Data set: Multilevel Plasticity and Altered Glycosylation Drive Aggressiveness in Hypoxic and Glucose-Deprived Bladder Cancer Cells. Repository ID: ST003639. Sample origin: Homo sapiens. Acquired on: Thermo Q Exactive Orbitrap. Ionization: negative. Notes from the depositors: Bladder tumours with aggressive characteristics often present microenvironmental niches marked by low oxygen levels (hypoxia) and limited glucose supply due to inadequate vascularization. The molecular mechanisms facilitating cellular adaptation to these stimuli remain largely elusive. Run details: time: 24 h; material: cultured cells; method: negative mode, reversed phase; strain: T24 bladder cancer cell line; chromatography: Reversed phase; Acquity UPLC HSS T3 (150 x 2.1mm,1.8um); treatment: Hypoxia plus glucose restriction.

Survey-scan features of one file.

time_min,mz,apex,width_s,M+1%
4.52,424.7847,6.7e4,14,-
4.52,240.8302,6.6e4,58,-
4.52,176.8576,5.5e4,21,-
4.54,232.8795,2.2e5,320,-
4.54,354.8922,2.1e5,270,-
4.54,464.8234,8.5e4,157,-
4.54,522.7749,6.7e4,20,-
4.56,324.8650,1.3e5,111,-
4.56,454.8221,1.1e5,190,-
4.56,128.9588,9.9e4,203,-
4.56,316.8702,7.0e4,20,-
4.56,194.9897,6.8e4,29,-
4.56,124.9828,6.8e4,18,-
4.56,326.8433,6.7e4,24,-
4.56,313.8308,6.7e4,18,-
4.56,182.9052,6.5e4,39,-
4.56,174.8938,6.4e4,22,-
4.58,230.8824,5.8e5,328,-
4.58,258.9167,4.3e5,300,-
4.58,178.9043,1.2e5,323,-
4.58,176.9518,1.2e5,383,-
4.58,311.8710,9.4e4,145,-
4.58,534.8061,9.4e4,153,-
4.58,332.7955,7.7e4,44,-
4.58,159.0657,7.5e4,17,-
4.61,491.1210,3.8e5,8,-
4.61,306.8696,2.7e5,249,-
4.61,434.8689,1.9e5,195,-
4.61,456.7892,1.7e5,190,-
4.61,230.9866,8.4e4,7,-
4.61,222.8995,8.2e4,109,-
4.61,316.8258,8.0e4,42,-
4.61,149.9124,7.6e4,12,-
4.61,265.8517,7.6e4,30,-
4.61,186.8734,7.0e4,54,-
4.63,339.8399,1.2e5,288,-
4.63,387.8598,1.0e5,188,-
4.63,222.8635,7.8e4,17,-
4.63,193.9108,7.7e4,39,-
4.63,248.9133,6.7e4,20,-
4.63,192.9099,6.4e4,22,-
4.65,159.9788,3.4e5,390,-
4.65,101.9509,2.4e5,373,-
4.65,191.9286,1.7e5,261,-
4.65,369.8731,9.4e4,195,-
4.65,217.8658,6.4e4,14,-
4.67,315.8261,4.4e5,245,-
4.67,324.8581,2.1e5,233,-
4.67,354.8680,2.0e5,166,-
4.67,465.8212,2.0e5,202,-
4.67,277.9157,9.9e4,198,-
4.67,372.9894,7.3e4,10,-
4.69,196.9210,1.7e5,288,-
4.69,157.0234,1.3e5,393,-
4.69,226.9447,7.6e4,29,-
4.69,187.8692,6.6e4,17,-
4.71,384.8479,9.6e4,164,-
4.71,317.8024,7.8e4,22,-
4.74,198.9075,8.4e4,59,-
4.74,328.8367,7.2e4,37,-
4.76,147.9414,1.9e5,276,-
4.76,119.9143,1.5e5,301,-
4.76,175.9512,8.4e4,137,-
4.76,195.9390,7.5e4,46,-
4.76,119.9381,6.6e4,29,-
4.78,276.9147,5.0e5,296,-
4.78,338.8903,1.6e5,167,-
4.78,317.8231,1.5e5,226,-
4.78,352.8522,1.4e5,262,-
4.78,123.0079,6.3e4,11,-
4.78,226.9812,6.2e4,8,-
4.80,388.8752,2.6e5,202,-
4.80,287.7994,2.5e5,203,-
4.80,238.9160,2.5e5,305,-
4.80,214.8910,1.2e5,98,-
4.80,215.0099,9.2e4,430,-
4.80,148.9423,8.1e4,58,-
4.80,101.9239,8.0e4,31,-
4.80,240.8302,7.6e4,31,-
4.80,353.8710,7.0e4,24,-
4.80,159.9815,6.9e4,29,-
4.80,175.0175,5.7e4,9,-
4.82,293.9051,2.1e5,259,-
4.82,242.9085,1.4e5,271,-
4.82,369.8428,1.1e5,182,-
4.82,163.0759,7.5e4,8,-
4.82,214.8717,7.5e4,21,-
4.82,185.0818,7.2e4,18,-
4.82,249.8699,6.6e4,27,-
4.82,152.8944,6.4e4,9,-
4.82,163.9508,6.3e4,9,-
4.82,285.9094,6.0e4,17,-
4.85,172.9576,5.7e5,454,-
4.85,229.1448,3.1e5,8,-
4.85,314.8293,1.4e5,253,-
4.85,359.9947,1.4e5,7,-
4.85,305.9184,9.1e4,148,-
4.85,375.8167,6.4e4,8,-
4.87,340.8368,4.7e5,262,15
4.87,289.1666,1.5e5,5,-
